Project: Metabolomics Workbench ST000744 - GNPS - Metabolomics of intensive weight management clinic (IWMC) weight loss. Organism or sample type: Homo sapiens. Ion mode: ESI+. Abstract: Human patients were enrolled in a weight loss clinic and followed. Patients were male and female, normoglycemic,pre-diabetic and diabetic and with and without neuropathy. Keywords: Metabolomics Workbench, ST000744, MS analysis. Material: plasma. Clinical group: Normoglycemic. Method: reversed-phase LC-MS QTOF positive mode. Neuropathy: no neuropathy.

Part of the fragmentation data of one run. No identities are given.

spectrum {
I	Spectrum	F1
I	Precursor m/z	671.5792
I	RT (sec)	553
mz	RelativeIntensity
135.1177	11
147.1177	13
149.1322	8
161.1352	15
175.1451	8
201.1598	9
203.1799	8
219.2052	9
259.2462	13
287.2734	11
303.2300	29
313.2638	8
367.3324	18
369.3516	370
393.2986	62
398.3801	15
426.4070	8
636.6000	112
654.6076	22
671.5819	999
}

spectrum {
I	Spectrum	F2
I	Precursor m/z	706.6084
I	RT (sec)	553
mz	RelativeIntensity
145.0993	26
147.1186	44
161.1284	21
184.0743	76
219.2112	40
367.3364	767
369.3497	690
385.3353	22
629.5245	42
641.6333	34
647.5236	42
671.3821	56
671.5810	303
671.6680	84
688.6739	152
688.7169	41
689.5186	40
689.5833	71
689.6820	27
689.6989	47
689.7595	29
706.6024	999
}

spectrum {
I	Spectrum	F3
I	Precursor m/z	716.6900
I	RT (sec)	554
mz	RelativeIntensity
59.0630	159
716.6906	999
}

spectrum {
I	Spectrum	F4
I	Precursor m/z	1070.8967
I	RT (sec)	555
mz	RelativeIntensity
413.2650	684
663.4542	49
680.6184	789
1070.8944	999
}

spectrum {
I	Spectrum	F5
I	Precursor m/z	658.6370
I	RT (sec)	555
mz	RelativeIntensity
360.3526	159
640.6290	999
658.6432	312
}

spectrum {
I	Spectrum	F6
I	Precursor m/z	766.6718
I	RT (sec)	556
mz	RelativeIntensity
88.1134	129
89.1159	35
102.1272	56
133.0840	55
184.0718	182
308.2905	34
339.2852	32
355.0686	33
579.5229	31
581.5170	41
581.5408	42
599.4882	32
609.4003	43
660.6488	101
661.6643	196
678.6703	45
680.6168	63
681.6260	999
731.6274	47
749.5164	72
749.5829	167
}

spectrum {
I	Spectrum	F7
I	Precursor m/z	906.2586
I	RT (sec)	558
mz	RelativeIntensity
207.0326	7
221.0853	24
266.9981	6
281.0519	33
295.1029	9
341.0170	35
355.0706	97
400.9823	6
415.0378	10
429.0879	154
489.0596	6
503.1100	13
595.4690	7
623.5015	9
651.1487	7
889.2260	11
889.7133	8
906.2609	999
}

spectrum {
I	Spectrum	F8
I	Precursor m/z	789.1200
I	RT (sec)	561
mz	RelativeIntensity
184.0723	126
484.6611	232
485.6641	149
489.3936	332
491.4091	999
492.4130	337
493.4252	549
494.4291	219
517.4258	354
518.4282	131
543.4396	165
545.4540	170
571.4718	241
573.4860	281
574.4938	123
599.5038	552
600.5074	293
601.5167	123
612.8849	159
771.6511	305
772.6511	241
789.1190	683
}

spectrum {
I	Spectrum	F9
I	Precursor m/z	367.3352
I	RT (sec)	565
mz	RelativeIntensity
88.1135	999
89.1169	343
145.1028	31
301.1469	22
322.3073	32
367.3360	492
}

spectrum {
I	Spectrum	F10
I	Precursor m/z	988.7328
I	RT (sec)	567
mz	RelativeIntensity
88.1141	12
131.0901	7
643.4567	22
643.4803	55
669.4991	119
710.5587	31
833.5001	34
893.7563	117
907.5525	53
953.5925	54
953.6111	18
971.7853	41
971.8257	18
988.7257	999
}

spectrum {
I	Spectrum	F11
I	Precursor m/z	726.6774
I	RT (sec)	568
mz	RelativeIntensity
88.1123	389
325.3065	117
326.3102	118
327.3066	88
335.1314	89
398.3700	97
427.3889	101
441.4234	103
453.3876	814
467.4071	520
481.4174	673
481.4396	178
495.4409	823
509.4496	999
509.4757	110
509.4847	129
523.4768	513
537.4958	622
551.5106	191
685.3939	170
685.4344	831
709.6287	173
}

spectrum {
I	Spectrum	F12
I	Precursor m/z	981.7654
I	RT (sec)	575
mz	RelativeIntensity
59.0620	15
147.0661	18
207.0331	17
221.0838	36
281.0500	94
282.0491	23
283.0476	21
341.0153	47
342.0192	27
355.0677	81
356.0668	52
357.0652	39
429.0869	111
430.0890	62
431.0854	84
503.1058	54
504.1104	64
505.1025	75
896.6830	31
921.7000	23
965.2654	28
981.7734	999
}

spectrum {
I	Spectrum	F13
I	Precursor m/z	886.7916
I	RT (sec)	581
mz	RelativeIntensity
573.4858	34
575.5020	999
577.5171	55
599.5021	44
601.5192	65
603.5323	40
613.4810	43
851.7148	20
869.7224	256
}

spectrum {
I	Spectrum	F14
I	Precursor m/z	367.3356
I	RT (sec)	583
mz	RelativeIntensity
88.1134	999
89.1167	360
322.3124	34
367.3394	152
}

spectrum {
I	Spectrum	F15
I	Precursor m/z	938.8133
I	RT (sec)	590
mz	RelativeIntensity
88.1121	444
339.2886	44
575.4995	153
577.5135	999
601.5160	301
603.5328	820
621.4986	49
623.4935	46
625.5150	163
627.5271	870
629.5422	144
639.4970	125
651.5307	119
665.5204	48
903.7714	51
921.7506	511
935.8043	57
}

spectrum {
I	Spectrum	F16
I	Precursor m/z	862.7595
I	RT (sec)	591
mz	RelativeIntensity
88.1132	92
313.2729	49
339.2861	22
545.4538	26
547.4750	27
549.4852	288
551.5027	893
563.4693	34
575.5029	999
577.5182	914
589.4811	152
603.5324	85
845.7255	287
}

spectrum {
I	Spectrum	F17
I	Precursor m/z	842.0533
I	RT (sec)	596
mz	RelativeIntensity
231.1770	218
285.2261	162
495.4411	240
521.4609	328
523.4600	328
543.4489	335
545.4501	503
547.4750	364
551.5016	730
569.4477	171
569.4585	228
571.4815	172
573.4891	229
575.4879	701
575.5197	623
577.5047	813
577.5381	731
603.5342	999
627.5407	180
784.5847	402
825.6951	413
825.7197	309
}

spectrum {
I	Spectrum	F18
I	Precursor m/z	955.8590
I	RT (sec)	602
mz	RelativeIntensity
102.1283	999
103.0862	95
103.1321	126
938.6982	105
}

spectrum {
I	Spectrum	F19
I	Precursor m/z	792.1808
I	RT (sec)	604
mz	RelativeIntensity
130.1604	411
184.0647	183
184.0746	122
184.0816	275
369.3591	87
492.5107	999
493.4312	150
495.4466	902
521.4534	617
547.4778	211
551.5086	423
575.5182	432
603.5291	221
651.5179	460
773.8017	125
774.7798	376
774.8012	125
}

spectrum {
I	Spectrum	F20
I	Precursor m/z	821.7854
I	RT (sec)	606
mz	RelativeIntensity
211.2065	21
263.2373	39
264.2406	21
313.2738	24
521.4563	277
522.4592	443
523.4714	590
524.4744	858
547.4713	631
548.4745	999
549.4874	284
550.4907	531
552.5055	39
575.5024	478
576.5063	944
577.5177	85
578.5211	194
603.5319	27
604.5374	81
786.7034	29
804.7142	96
819.1157	36
}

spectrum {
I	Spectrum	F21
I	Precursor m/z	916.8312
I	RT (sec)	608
mz	RelativeIntensity
88.1134	428
575.5035	9
601.5190	76
603.5352	197
605.5477	23
617.5135	13
899.7687	31
913.9150	9
916.8267	999
}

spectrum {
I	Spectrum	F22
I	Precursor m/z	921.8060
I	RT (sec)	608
mz	RelativeIntensity
293.2272	36
311.2389	69
312.2392	39
313.2705	70
575.5011	642
576.5062	999
578.5231	65
599.5098	64
600.5098	109
601.5140	74
621.4891	40
622.4930	41
623.5021	148
624.5034	231
625.5196	82
647.5038	125
648.5078	271
649.5200	114
650.5196	84
903.8323	42
904.7377	336
905.7543	85
}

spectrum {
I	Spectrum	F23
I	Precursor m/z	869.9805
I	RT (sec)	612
mz	RelativeIntensity
233.1891	196
237.2365	184
523.4612	575
547.4676	179
549.4783	732
551.4974	949
571.4680	315
573.4767	697
573.5031	312
575.4935	907
575.5240	257
589.5812	186
596.4362	179
596.4802	195
597.4859	999
599.5023	840
601.5279	180
603.5265	391
782.5596	343
852.7384	375
853.7258	698
853.7740	349
}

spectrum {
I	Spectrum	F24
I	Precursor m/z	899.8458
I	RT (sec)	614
mz	RelativeIntensity
261.2210	64
263.2370	54
339.2889	63
340.2934	36
575.5026	198
576.5057	326
577.5179	52
578.5223	90
597.4883	39
598.4913	72
599.5013	593
600.5044	807
601.5162	596
602.5193	807
603.5344	321
604.5358	511
625.5177	201
626.5216	392
628.5376	84
864.7521	200
882.7593	999
896.9142	72
}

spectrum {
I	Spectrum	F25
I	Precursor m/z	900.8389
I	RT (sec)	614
mz	RelativeIntensity
339.2885	38
575.5023	97
576.5067	203
577.5101	208
578.5208	64
579.5258	53
598.4906	41
599.5012	292
600.5064	758
601.5108	928
602.5214	752
603.5254	854
604.5380	342
605.5400	380
625.5173	66
626.5224	214
627.5259	279
628.5373	38
629.5393	52
865.7556	156
883.7654	999
897.9135	60
}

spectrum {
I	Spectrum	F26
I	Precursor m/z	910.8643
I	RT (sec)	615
mz	RelativeIntensity
281.2276	53
287.2380	78
299.2382	98
313.2696	96
339.2897	105
563.5016	311
575.5043	53
577.5180	999
589.5184	992
591.5335	352
601.5136	55
611.5029	682
612.6077	84
613.5184	171
623.5025	275
625.5163	199
637.5174	641
651.5345	114
875.7479	70
892.8450	505
893.7582	916
907.8776	56
}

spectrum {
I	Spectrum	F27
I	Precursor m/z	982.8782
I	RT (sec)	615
mz	RelativeIntensity
102.1287	172
982.8710	999
}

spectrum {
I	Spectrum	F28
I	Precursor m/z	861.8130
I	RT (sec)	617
mz	RelativeIntensity
263.2371	40
561.4880	411
562.4919	758
563.5037	571
564.5073	999
566.5250	64
573.4885	65
574.4903	144
575.5037	269
576.5076	521
577.5186	42
578.5200	92
587.5046	299
588.5080	603
589.5168	82
590.5224	206
601.5192	334
602.5231	773
603.5347	67
604.5381	154
826.7325	57
844.7463	306
}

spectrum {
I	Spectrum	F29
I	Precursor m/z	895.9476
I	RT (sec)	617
mz	RelativeIntensity
88.1132	237
89.1147	75
549.4822	47
550.4965	78
551.5029	289
575.5128	55
577.5187	481
578.5255	999
579.5320	56
580.5342	121
592.8366	64
596.5316	89
607.5621	42
621.5403	100
622.5055	42
622.5565	53
623.5031	151
625.5220	39
827.7012	98
878.7597	48
878.8014	46
879.7287	46
}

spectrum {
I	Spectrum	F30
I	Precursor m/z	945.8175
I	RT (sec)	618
mz	RelativeIntensity
88.1131	999
89.1169	98
550.4885	51
575.4965	71
576.5176	74
578.5331	40
602.5258	64
603.5285	61
604.5369	114
928.8281	46
942.8155	68
}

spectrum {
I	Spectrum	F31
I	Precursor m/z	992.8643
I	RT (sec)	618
mz	RelativeIntensity
59.0636	11
86.0703	7
88.1141	99
524.4592	6
549.5026	17
550.4979	10
577.5266	19
603.5197	9
603.5509	35
627.5428	7
649.5122	16
651.5134	11
719.6579	13
828.6958	14
932.7053	22
932.7488	14
933.6964	15
974.9072	12
975.6749	45
975.7141	29
975.8010	70
992.8591	999
}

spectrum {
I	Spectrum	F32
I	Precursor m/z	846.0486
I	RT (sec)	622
mz	RelativeIntensity
265.2661	151
547.4736	651
548.4711	72
549.4794	145
549.4960	579
563.5135	220
572.4526	555
573.4845	999
575.4891	445
577.5048	223
600.4993	151
600.5339	303
758.5601	340
}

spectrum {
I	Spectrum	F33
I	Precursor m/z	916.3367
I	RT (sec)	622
mz	RelativeIntensity
59.0630	18
610.8731	94
611.8782	719
612.8850	677
613.8909	337
614.8951	41
913.4141	15
916.3383	999
}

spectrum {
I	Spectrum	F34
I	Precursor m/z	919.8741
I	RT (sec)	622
mz	RelativeIntensity
88.1132	44
612.8870	32
613.8913	474
614.8942	999
615.8972	563
616.8972	26
}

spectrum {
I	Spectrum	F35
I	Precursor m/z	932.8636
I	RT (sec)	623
mz	RelativeIntensity
74.0983	29
88.1133	27
102.1288	102
601.5137	7
603.5410	7
632.6503	6
650.6381	10
914.8829	15
915.7505	6
929.8295	6
932.8524	999
}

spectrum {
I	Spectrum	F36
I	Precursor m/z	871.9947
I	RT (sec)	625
mz	RelativeIntensity
287.2346	122
549.4963	286
550.4943	117
573.4968	669
574.4863	381
575.5052	999
576.5009	327
577.4943	166
577.5162	240
578.5296	101
589.5292	180
597.5063	152
598.4855	267
598.5104	215
599.4795	181
599.5124	451
600.5114	223
601.5094	552
853.8190	140
854.7323	366
854.7689	123
855.7495	152
}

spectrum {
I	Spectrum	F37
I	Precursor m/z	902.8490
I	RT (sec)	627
mz	RelativeIntensity
289.2529	32
340.2929	33
552.5085	34
576.5063	48
577.5165	152
578.5234	270
579.5258	270
599.5031	72
600.5064	247
601.5149	507
602.5223	806
603.5270	999
604.5380	601
605.5414	677
606.5539	101
607.5555	116
627.5339	73
628.5383	282
629.5422	372
867.7706	122
885.7822	676
899.9219	52
}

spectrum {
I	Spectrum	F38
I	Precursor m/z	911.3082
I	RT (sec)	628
mz	RelativeIntensity
563.5028	26
564.5002	14
578.5103	22
605.8302	14
606.8469	118
607.8541	129
607.8795	16
608.8524	86
608.8748	68
609.8701	92
610.8643	55
610.8934	35
611.8754	61
612.8776	27
625.5197	33
628.5422	29
628.5624	14
829.6954	20
893.7307	45
905.7601	176
908.9003	17
911.3094	999
}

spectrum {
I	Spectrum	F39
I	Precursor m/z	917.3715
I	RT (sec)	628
mz	RelativeIntensity
611.8761	78
612.8848	999
613.8916	573
614.8950	49
}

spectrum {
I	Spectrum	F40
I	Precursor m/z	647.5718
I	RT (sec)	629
mz	RelativeIntensity
145.1014	12
159.1147	38
161.1283	17
187.1391	14
203.1788	36
213.1719	15
301.2881	23
345.2693	12
359.2883	19
365.3351	25
367.3303	41
367.3510	57
369.3537	196
629.6080	8
647.5738	999
}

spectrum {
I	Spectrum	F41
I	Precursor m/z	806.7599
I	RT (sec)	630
mz	RelativeIntensity
124.9980	40
184.0710	354
339.2947	127
339.3806	44
369.3523	172
507.4757	533
509.4863	218
509.5104	79
533.4906	798
535.5068	161
547.4583	56
549.4820	112
549.5024	56
550.4776	56
551.5076	112
561.4921	64
561.5221	163
577.4767	43
577.5011	43
577.5264	267
789.7179	109
806.7590	999
}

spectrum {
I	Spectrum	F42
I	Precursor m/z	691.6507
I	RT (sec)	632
mz	RelativeIntensity
147.1168	25
161.1324	28
369.3520	764
370.3554	999
674.5941	35
}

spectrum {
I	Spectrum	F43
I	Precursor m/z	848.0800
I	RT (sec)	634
mz	RelativeIntensity
548.4767	100
548.5048	93
549.4873	912
550.4913	148
550.5101	78
551.5046	607
552.5262	70
565.5399	98
573.5128	82
574.4990	177
575.5018	999
576.5023	275
576.5410	113
577.5188	539
577.5464	89
591.5281	90
602.5195	117
602.5435	108
603.5746	87
604.5460	87
830.7353	90
830.7640	111
}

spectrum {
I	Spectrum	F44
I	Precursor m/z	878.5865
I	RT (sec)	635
mz	RelativeIntensity
265.2521	41
266.2558	33
575.5015	43
576.5061	140
577.5157	621
578.5196	999
579.5226	886
580.5355	110
581.5379	110
603.5333	361
604.5361	822
605.5388	781
606.5527	31
607.5546	35
861.7819	145
875.9990	42
}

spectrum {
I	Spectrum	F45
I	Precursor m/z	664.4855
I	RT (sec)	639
mz	RelativeIntensity
369.3509	999
495.2587	216
496.2585	100
496.2788	146
552.3347	70
608.3846	156
608.4292	55
629.5392	159
647.5380	171
}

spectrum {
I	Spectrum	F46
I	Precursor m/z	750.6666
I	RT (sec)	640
mz	RelativeIntensity
60.0463	69
88.1135	411
100.1153	44
102.0911	999
102.1289	200
319.1976	32
369.3283	34
369.3499	663
733.7579	48
}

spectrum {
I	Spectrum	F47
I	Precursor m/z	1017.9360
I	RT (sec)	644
mz	RelativeIntensity
243.2075	7
369.3517	260
591.5355	15
603.5344	12
649.5811	11
649.6115	8
729.6625	9
737.6716	8
883.7749	16
935.8045	6
957.6786	6
957.7389	11
957.7617	7
957.7944	10
959.7731	14
959.8028	27
959.8386	5
1000.8615	5
1017.9255	999
}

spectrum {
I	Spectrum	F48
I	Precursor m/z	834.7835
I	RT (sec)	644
mz	RelativeIntensity
184.0718	70
281.2773	28
339.2849	22
345.2047	27
533.4938	24
535.5076	434
537.5190	401
561.5220	762
563.5359	169
575.4991	127
577.5142	160
589.5306	25
589.5482	51
605.5413	25
774.5648	30
774.6051	29
817.7416	100
817.7799	58
817.8520	17
832.1055	17
834.7832	999
}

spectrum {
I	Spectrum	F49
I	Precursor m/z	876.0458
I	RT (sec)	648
mz	RelativeIntensity
263.2369	33
265.2568	27
575.5009	359
576.5075	680
577.5183	999
578.5211	636
579.5308	41
601.5195	277
602.5235	733
603.5322	523
604.5381	96
858.7358	37
858.7713	89
859.7806	30
}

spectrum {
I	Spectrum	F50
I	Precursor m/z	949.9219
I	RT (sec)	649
mz	RelativeIntensity
88.1130	999
89.0721	73
89.1164	113
327.2253	70
577.5213	51
605.5507	69
643.5159	71
645.5521	76
883.7721	91
}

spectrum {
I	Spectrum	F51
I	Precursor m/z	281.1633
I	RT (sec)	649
mz	RelativeIntensity
121.0268	37
122.0319	34
149.0232	567
150.0268	622
151.0286	999
205.0814	32
206.0907	73
207.0892	143
281.1650	184
}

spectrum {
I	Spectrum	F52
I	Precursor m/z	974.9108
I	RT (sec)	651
mz	RelativeIntensity
88.1120	91
603.5259	8
605.5247	6
872.7598	22
873.7725	192
914.7866	19
914.9255	11
956.7426	19
974.9130	999
}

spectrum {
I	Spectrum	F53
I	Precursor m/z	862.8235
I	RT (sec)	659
mz	RelativeIntensity
561.5224	135
563.5353	999
565.5522	508
575.4998	168
577.5165	249
589.5517	991
591.5715	154
603.5333	151
605.5497	46
617.5888	37
845.7944	221
}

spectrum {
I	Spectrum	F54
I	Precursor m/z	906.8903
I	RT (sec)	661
mz	RelativeIntensity
549.4844	21
577.5200	219
579.5337	60
605.5496	999
607.5653	737
633.5818	315
889.8174	30
}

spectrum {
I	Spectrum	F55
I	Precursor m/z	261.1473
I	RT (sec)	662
mz	RelativeIntensity
54.9880	48
57.0713	48
98.9748	999
99.9790	374
107.0790	232
121.0962	141
139.9982	638
141.0128	419
158.9967	202
159.0321	202
160.0063	203
160.0117	81
160.0403	581
184.1084	130
200.0164	378
200.0593	136
200.9657	182
201.0697	91
219.0916	47
226.1589	145
226.1875	96
242.9803	583
}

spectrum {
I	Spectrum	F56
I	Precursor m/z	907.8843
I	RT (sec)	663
mz	RelativeIntensity
550.4907	22
577.5195	82
578.5202	139
580.5337	32
605.5479	520
606.5536	999
607.5632	330
608.5679	639
633.5797	99
634.5824	253
636.6031	33
}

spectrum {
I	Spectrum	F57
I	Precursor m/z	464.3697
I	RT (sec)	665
mz	RelativeIntensity
74.0975	459
88.1125	80
102.1270	18
145.1025	13
149.0186	13
149.0608	10
223.0615	35
301.1413	19
343.0138	49
429.0894	34
431.1018	11
447.1166	29
447.2196	17
447.3435	23
464.3704	999
}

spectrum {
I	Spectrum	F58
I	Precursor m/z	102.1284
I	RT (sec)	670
mz	RelativeIntensity
57.0723	32
58.0678	123
60.0473	966
60.0836	283
72.0817	24
74.0986	82
84.0836	24
102.1278	999
}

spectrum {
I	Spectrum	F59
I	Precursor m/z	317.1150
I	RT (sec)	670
mz	RelativeIntensity
88.1115	37
128.9525	26
256.9726	80
300.1044	34
317.1117	999
}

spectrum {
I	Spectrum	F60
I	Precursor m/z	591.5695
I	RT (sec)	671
mz	RelativeIntensity
95.0882	10
178.1137	14
574.4003	33
591.5683	999
}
